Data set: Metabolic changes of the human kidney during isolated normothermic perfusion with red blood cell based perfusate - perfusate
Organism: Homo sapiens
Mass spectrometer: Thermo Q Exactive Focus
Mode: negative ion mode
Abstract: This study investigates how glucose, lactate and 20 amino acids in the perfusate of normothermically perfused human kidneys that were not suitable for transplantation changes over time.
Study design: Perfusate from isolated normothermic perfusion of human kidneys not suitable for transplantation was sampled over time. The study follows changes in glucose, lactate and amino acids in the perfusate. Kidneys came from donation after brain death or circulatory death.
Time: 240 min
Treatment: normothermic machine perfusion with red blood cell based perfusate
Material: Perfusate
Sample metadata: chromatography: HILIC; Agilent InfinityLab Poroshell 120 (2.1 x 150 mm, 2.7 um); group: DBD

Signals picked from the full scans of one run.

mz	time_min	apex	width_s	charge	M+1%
314.968	12.55	1.1e5	12	-	-
652.895	12.55	9.7e4	15	-	-
552.035	12.55	9.5e4	12	-	-
412.991	12.55	8.9e4	8	-	-
362.897	12.55	7.7e4	5	-	-
132.868	12.55	7.6e4	5	-	-
466.909	12.55	6.0e4	9	-	-
244.961	12.55	5.4e4	3	-	-
272.062	12.55	3.6e4	3	-	-
434.948	12.56	2.6e5	15	-	-
470.032	12.56	2.2e5	13	-	-
656.995	12.56	2.1e5	9	-	-
373.010	12.56	1.9e5	15	-	-
95.980	12.56	1.9e5	10	-	-
330.963	12.56	1.4e5	3	-	-
503.881	12.56	1.1e5	4	-	-
598.953	12.56	1.1e5	5	-	-
738.995	12.56	1.1e5	7	-	-
493.993	12.56	9.3e4	10	-	-
472.067	12.56	7.9e4	8	-	-
344.319	12.56	6.1e4	2	-	-
111.000	12.56	5.1e4	8	-	-
241.217	12.56	5.0e4	3	-	-
88.012	12.56	3.9e4	2	-	-
96.976	12.56	2.3e5	11	-	-
362.948	12.56	1.8e5	13	-	-
265.016	12.56	1.3e5	16	-	-
141.974	12.56	5.8e4	2	-	-
134.973	12.56	5.5e4	5	-	-
232.979	12.57	2.7e5	11	-	-
248.996	12.57	2.3e5	18	-	-
118.927	12.57	1.6e5	15	-	-
451.087	12.57	1.5e5	23	-	-
471.008	12.57	1.3e5	9	-	-
171.986	12.57	1.2e5	8	-	-
434.919	12.57	1.2e5	6	-	-
494.969	12.57	1.2e5	7	-	-
368.910	12.57	9.0e4	8	-	-
188.059	12.57	8.3e4	18	-	-
142.245	12.57	7.2e4	7	-	-
592.875	12.57	5.9e4	5	-	-
390.063	12.57	5.2e4	2	-	-
154.947	12.57	2.5e5	9	-	-
516.951	12.57	1.6e5	10	-	-
710.936	12.57	1.4e5	9	-	-
614.984	12.57	9.2e4	11	-	-
190.955	12.57	5.2e4	4	-	-
118.969	12.57	4.4e4	3	-	-
151.051	12.58	1.2e5	26	-	-
407.947	12.58	1.2e5	9	-	-
548.911	12.58	1.1e5	12	-	-
147.066	12.58	1.1e5	34	-	-
76.970	12.58	1.0e5	8	-	-
123.025	12.58	1.0e5	11	-	-
393.918	12.58	8.8e4	12	-	-
340.989	12.58	7.0e4	19	-	-
139.804	12.58	6.9e4	1	-	-
680.955	12.58	6.2e4	9	-	-
317.976	12.58	6.0e4	2	-	-
696.091	12.58	5.9e4	4	-	-
186.077	12.58	5.8e4	5	-	-
556.943	12.58	4.9e4	7	-	-
143.991	12.58	2.6e5	16	-	-
505.931	12.58	1.0e5	11	-	-
143.999	12.58	1.0e5	23	-	-
428.932	12.58	9.9e4	8	-	-
171.027	12.58	7.8e4	8	-	-
474.941	12.58	6.1e4	5	-	-
380.876	12.58	5.9e4	3	-	-
232.924	12.58	5.2e4	4	-	-
74.033	12.58	4.4e4	5	-	-
140.981	12.59	2.1e5	2	-	-
223.108	12.59	8.6e4	5	-	-
448.949	12.59	8.4e4	11	-	-
477.970	12.59	7.4e4	6	-	-
118.933	12.59	6.5e4	16	-	-
568.914	12.59	2.4e5	11	-	-
606.953	12.59	1.8e5	11	-	-
330.999	12.59	1.5e5	14	-	-
614.089	12.59	1.5e5	12	-	-
570.893	12.59	1.4e5	10	-	-
101.024	12.59	1.4e5	44	-	-
650.915	12.59	1.2e5	12	-	-
282.957	12.59	1.1e5	18	-	-
455.013	12.59	9.1e4	8	-	-
544.882	12.59	8.9e4	7	-	-
389.005	12.59	8.8e4	17	-	-
446.880	12.59	8.5e4	16	-	-
460.829	12.59	8.3e4	11	-	-
542.832	12.59	8.0e4	5	-	-
392.937	12.59	7.6e4	11	-	-
510.872	12.59	6.6e4	4	-	-
532.982	12.60	1.9e5	13	1	25
553.011	12.60	1.5e5	8	-	-
369.084	12.60	1.5e5	35	-	-
427.857	12.60	1.4e5	16	-	-
356.918	12.60	1.4e5	16	-	-
633.033	12.60	1.3e5	6	-	-
547.935	12.60	1.3e5	9	-	-
444.952	12.60	1.2e5	7	-	-
440.898	12.60	1.1e5	12	-	-
396.971	12.60	1.0e5	10	-	-
302.927	12.60	8.9e4	14	-	-
499.872	12.60	8.1e4	8	-	-
337.235	12.60	6.9e4	2	-	-
475.920	12.60	6.1e4	2	-	-
592.107	12.60	4.1e4	4	-	-
143.023	12.60	2.0e5	15	-	-
82.003	12.60	1.9e5	1	-	-
157.087	12.60	1.1e5	64	-	-
430.098	12.60	1.1e5	3	-	-
415.963	12.60	9.2e4	3	-	-
224.095	12.60	8.5e4	10	-	-
281.248	12.60	5.1e4	5	-	-
160.935	12.61	2.1e5	13	-	-
124.001	12.61	1.5e5	28	-	-
512.853	12.61	1.4e5	17	-	-
169.011	12.61	9.4e4	6	-	-
450.913	12.61	6.0e4	2	-	-
245.015	12.61	5.5e4	5	-	-
365.886	12.61	4.8e4	2	-	-
183.013	12.62	2.1e5	18	-	-
103.040	12.62	1.4e5	11	-	-
347.019	12.62	1.1e5	13	-	-
123.056	12.62	9.7e4	34	-	-
97.026	12.62	6.4e4	8	-	-
181.072	12.62	6.3e4	6	-	-
344.319	12.62	5.7e4	3	-	-
205.160	12.62	4.8e4	7	-	-
111.000	12.62	4.8e4	3	-	-
280.968	12.62	7.4e4	5	-	-
194.410	12.62	7.2e4	3	-	-
248.986	12.63	2.4e5	34	-	-
119.000	12.63	6.4e4	25	-	-
436.927	12.63	5.7e4	4	-	-
478.840	12.63	5.2e4	2	-	-
159.939	12.63	1.9e5	19	-	-
82.003	12.63	1.8e5	3	-	-
389.030	12.63	1.5e5	12	-	-
330.989	12.63	1.3e5	12	-	-
149.072	12.63	1.2e5	15	-	-
533.089	12.63	8.7e4	16	-	-
442.991	12.63	6.6e4	4	-	-
444.901	12.63	5.6e4	3	-	-
534.066	12.63	5.3e4	5	-	-
488.890	12.64	1.7e5	14	-	-
159.077	12.64	1.0e5	34	-	-
386.884	12.64	9.2e4	27	-	-
237.036	12.64	7.3e4	5	-	-
244.962	12.64	5.5e4	12	-	-
376.906	12.64	4.1e4	3	-	-
624.834	12.64	9.8e4	14	-	-
452.080	12.64	8.5e4	15	-	-
223.109	12.64	7.8e4	8	-	-
279.066	12.64	4.6e4	9	-	-
312.879	12.64	3.8e4	4	-	-
100.009	12.65	2.3e5	31	-	-
197.012	12.65	9.6e4	17	-	-
272.062	12.65	4.5e4	5	-	-
354.924	12.65	6.0e4	16	-	-
245.015	12.65	5.5e4	3	-	-
354.892	12.65	4.2e4	3	-	-
115.004	12.65	3.8e4	3	-	-
232.965	12.66	1.8e5	19	-	-
84.991	12.66	1.4e5	28	-	-
168.980	12.66	7.9e4	8	-	-
205.974	12.66	6.5e4	27	-	-
229.002	12.66	5.1e4	3	-	-
196.864	12.66	9.7e4	15	-	-
460.830	12.66	7.2e4	5	-	-
217.003	12.66	4.7e4	5	-	-
451.983	12.66	4.6e4	4	-	-
232.915	12.66	3.8e4	2	-	-
294.904	12.67	5.3e4	15	-	-
307.002	12.67	4.6e4	4	-	-
415.963	12.67	3.8e4	2	-	-
288.082	12.67	3.5e4	4	-	-
138.019	12.67	5.2e4	4	-	-
141.052	12.68	1.6e5	11	-	-
310.934	12.68	1.4e5	10	-	-
178.928	12.68	1.2e5	27	-	-
452.064	12.68	6.7e4	3	-	-
429.105	12.69	2.4e5	32	-	-
362.923	12.69	2.3e5	23	-	-
324.884	12.69	2.3e5	28	-	-
588.008	12.69	1.7e5	23	-	-
82.003	12.69	1.6e5	5	-	-
370.077	12.69	9.8e4	17	-	-
248.057	12.69	8.1e4	14	-	-
124.040	12.69	7.5e4	12	-	-
76.979	12.69	6.9e4	5	-	-
478.841	12.69	5.3e4	6	-	-
384.905	12.69	2.6e5	22	-	-
566.027	12.69	1.8e5	26	-	-
364.877	12.69	1.1e5	5	-	-
317.976	12.69	6.6e4	10	-	-
123.021	12.69	6.3e4	11	-	-
499.872	12.69	5.6e4	4	-	-
201.412	12.69	5.1e4	4	-	-
190.955	12.69	4.4e4	1	-	-
135.045	12.69	4.3e4	8	-	-
90.028	12.69	3.0e4	4	-	-
171.139	12.70	1.2e5	649	-	-
223.108	12.70	5.9e4	6	-	-
418.892	12.70	5.5e4	6	-	-
430.849	12.70	3.9e4	2	-	-
171.027	12.70	7.9e4	2	-	-
396.888	12.70	7.8e4	18	-	-
87.045	12.70	4.9e4	35	-	-
119.947	12.70	3.7e4	4	-	-
514.843	12.71	4.6e4	13	-	-
101.010	12.71	9.0e4	3	-	-
197.011	12.71	7.0e4	3	-	-
162.982	12.71	6.4e4	2	-	-
703.948	12.71	5.1e4	3	-	-
354.892	12.71	4.8e4	12	-	-
466.909	12.71	4.2e4	5	-	-
143.023	12.72	1.7e5	9	-	-
199.170	12.72	9.3e4	19	-	-
113.993	12.72	3.8e4	7	-	-
113.024	12.72	3.6e4	5	-	-
228.931	12.73	2.1e5	16	-	-
342.895	12.73	9.7e4	12	-	-
439.107	12.73	6.3e4	10	-	-
76.979	12.73	4.6e4	3	-	-
436.927	12.73	4.6e4	4	-	-
248.960	12.73	9.6e4	18	-	-
336.890	12.73	7.1e4	9	-	-
287.077	12.73	7.1e4	2	-	-
140.976	12.73	6.6e4	3	-	-
452.064	12.73	5.8e4	13	-	-
710.936	12.73	5.4e4	3	-	-
510.872	12.73	5.2e4	2	-	-
173.072	12.73	5.1e4	4	-	-
474.045	12.73	5.1e4	13	-	-
181.071	12.73	4.8e4	2	-	-
624.834	12.73	4.3e4	5	-	-
494.969	12.73	4.2e4	3	-	-
598.953	12.73	4.0e4	2	-	-
376.906	12.73	3.7e4	10	-	-
222.933	12.73	3.6e4	12	-	-
129.005	12.73	3.5e4	3	-	-
452.080	12.74	7.0e4	3	-	-
220.944	12.74	5.8e4	18	-	-
533.089	12.74	5.4e4	4	-	-
250.145	12.74	5.3e4	17	-	-
534.066	12.74	4.4e4	5	-	-
468.859	12.74	3.4e4	2	-	-
254.961	12.74	2.8e4	3	-	-
182.988	12.74	1.6e5	30	-	-
177.983	12.74	5.9e4	17	-	-
143.071	12.74	5.8e4	5	-	-
592.109	12.74	4.6e4	2	-	-
134.865	12.74	4.5e4	4	-	-
293.926	12.74	4.3e4	4	-	-
272.958	12.75	4.7e4	7	-	-
658.774	12.75	4.5e4	11	-	-
90.028	12.75	3.9e4	7	-	-
136.991	12.75	3.2e4	3	-	-
83.033	12.75	2.9e4	3	-	-
280.921	12.76	2.6e5	37	-	-
80.012	12.76	1.9e5	26	-	-
82.003	12.76	1.2e5	5	-	-
130.087	12.76	8.8e4	68	-	-
432.840	12.76	7.4e4	16	-	-
362.898	12.76	7.2e4	3	-	-
157.050	12.76	6.9e4	2	-	-
337.235	12.76	4.2e4	2	-	-
157.994	12.76	6.6e4	21	-	-
253.217	12.76	5.3e4	5	-	-
138.999	12.76	4.8e4	5	-	-
344.319	12.76	4.4e4	3	-	-
426.961	12.76	3.3e4	3	-	-
76.979	12.77	6.6e4	2	-	-
206.950	12.77	4.2e4	9	-	-
227.101	12.77	3.7e4	2	-	-
232.915	12.77	5.9e4	24	-	-
278.816	12.77	3.8e4	7	-	-
164.978	12.78	1.4e5	28	-	-
219.175	12.78	6.3e4	7	-	-
173.957	12.78	5.4e4	5	-	-
223.110	12.78	3.8e4	3	-	-
117.004	12.78	9.7e4	15	-	-
236.971	12.78	3.3e4	4	-	-
98.967	12.79	6.0e4	13	-	-
198.965	12.79	1.8e5	19	-	-
201.412	12.79	6.8e4	17	-	-
725.930	12.79	5.0e4	2	-	-
76.979	12.79	4.7e4	2	-	-
74.033	12.79	4.7e4	12	-	-
165.951	12.80	4.4e4	3	-	-
142.245	12.80	3.7e4	2	-	-
193.911	12.80	6.6e4	9	-	-
159.102	12.80	6.3e4	410	-	-
169.011	12.80	5.1e4	4	-	-
178.980	12.80	4.7e4	2	-	-
125.900	12.80	3.1e4	4	-	-
196.866	12.81	7.4e4	7	-	-
392.042	12.81	6.7e4	18	-	-
119.001	12.81	4.7e4	9	-	-
478.840	12.81	4.6e4	2	-	-
346.918	12.81	3.3e4	3	-	-
458.921	12.81	3.3e4	3	-	-
856.718	12.81	3.0e4	3	-	-
175.020	12.81	2.4e5	10	-	-
188.939	12.81	2.1e5	20	-	-
305.875	12.81	8.3e4	6	-	-
311.086	12.81	5.4e4	3	-	-
408.866	12.81	5.3e4	7	-	-
119.070	12.81	4.9e4	2	-	-
269.248	12.81	3.6e4	4	-	-
317.976	12.81	3.1e4	3	-	-
314.908	12.82	2.1e5	36	-	-
418.870	12.82	5.2e4	5	-	-
293.926	12.82	5.0e4	4	-	-
293.175	12.82	3.7e4	8	-	-
287.977	12.82	3.2e4	3	-	-
349.098	12.83	7.5e4	6	-	-
511.107	12.83	3.8e4	3	-	-
253.217	12.83	3.8e4	5	-	-
174.895	12.83	2.6e5	2	-	-
315.254	12.83	6.0e4	4	-	-
272.922	12.83	5.5e4	10	-	-
254.897	12.83	5.2e4	24	-	-
138.999	12.83	4.4e4	8	-	-
254.371	12.83	3.6e4	9	-	-
116.962	12.83	3.2e4	3	-	-
141.063	12.84	2.2e5	1	-	-
132.868	12.84	9.4e4	24	-	-
254.961	12.84	5.0e4	3	-	-
681.968	12.84	4.1e4	10	-	-
174.893	12.85	2.5e5	7	-	-
703.949	12.85	4.2e4	5	-	-
147.049	12.85	3.8e4	11	-	-
142.245	12.85	3.4e4	6	-	-
185.154	12.85	3.3e4	2	-	-
308.060	12.86	1.4e5	27	-	-
217.003	12.86	6.1e4	74	-	-
125.900	12.86	4.8e4	3	-	-
486.021	12.86	3.7e4	25	-	-
214.910	12.86	3.2e4	5	-	-
605.955	12.86	3.0e4	3	-	-
80.012	12.87	1.7e5	11	-	-
174.907	12.87	4.5e4	10	-	-
288.083	12.87	3.8e4	9	-	-
169.011	12.87	3.7e4	2	-	-
231.023	12.87	3.4e4	5	-	-
304.079	12.87	3.2e4	3	-	-
103.003	12.88	7.1e4	11	-	-
143.034	12.88	3.3e4	7	-	-
119.061	12.88	3.0e4	5	-	-
229.119	12.88	9.8e4	13	-	-
196.865	12.88	6.5e4	7	-	-
281.248	12.88	4.4e4	23	-	-
256.905	12.88	3.5e4	17	-	-
390.063	12.89	6.9e4	19	-	-
137.996	12.89	4.5e4	26	-	-
312.879	12.89	3.2e4	3	-	-
370.060	12.89	1.7e5	37	-	-
76.979	12.89	5.7e4	6	-	-
164.011	12.89	4.7e4	31	-	-
172.088	12.89	4.2e4	29	-	-
138.936	12.89	3.5e4	6	-	-
186.077	12.90	8.6e4	19	-	-
178.963	12.90	4.8e4	14	-	-
154.947	12.90	4.0e4	6	-	-
132.030	12.90	4.1e4	7	-	-
158.127	12.90	3.8e4	2	-	-
196.054	12.91	8.0e4	11	-	-
358.107	12.91	5.5e4	10	-	-
162.049	12.91	3.3e4	4	-	-
122.033	12.91	4.1e4	18	-	-
188.966	12.91	3.0e4	4	-	-
84.991	12.92	7.5e4	10	-	-
158.046	12.92	6.8e4	29	-	-
325.184	12.92	3.1e4	13	-	-
239.016	12.93	9.8e4	6	-	-
76.979	12.93	5.0e4	8	-	-
116.035	12.93	4.4e4	3	-	-
247.990	12.94	2.2e5	5	-	-
163.024	12.94	1.1e5	9	-	-
189.077	12.94	7.4e4	12	-	-
189.040	12.94	3.5e4	11	-	-
130.060	12.94	3.4e4	10	-	-
308.900	12.94	3.3e4	4	-	-
257.239	12.94	2.8e4	3	-	-
141.060	12.94	1.5e5	5	-	-
162.041	12.94	7.2e4	8	-	-
235.953	12.94	6.5e4	6	-	-
165.951	12.94	5.4e4	19	-	-
205.071	12.94	5.0e4	8	-	-
174.041	12.94	4.6e4	6	-	-
272.883	12.94	4.3e4	6	-	-
185.118	12.95	3.2e4	3	-	-
253.217	12.95	3.1e4	30	-	-
85.029	12.95	6.4e4	58	-	-
119.070	12.95	4.8e4	6	-	-
133.014	12.96	1.8e5	16	-	-
134.973	12.96	1.3e5	27	-	-
101.061	12.96	5.5e4	49	-	-
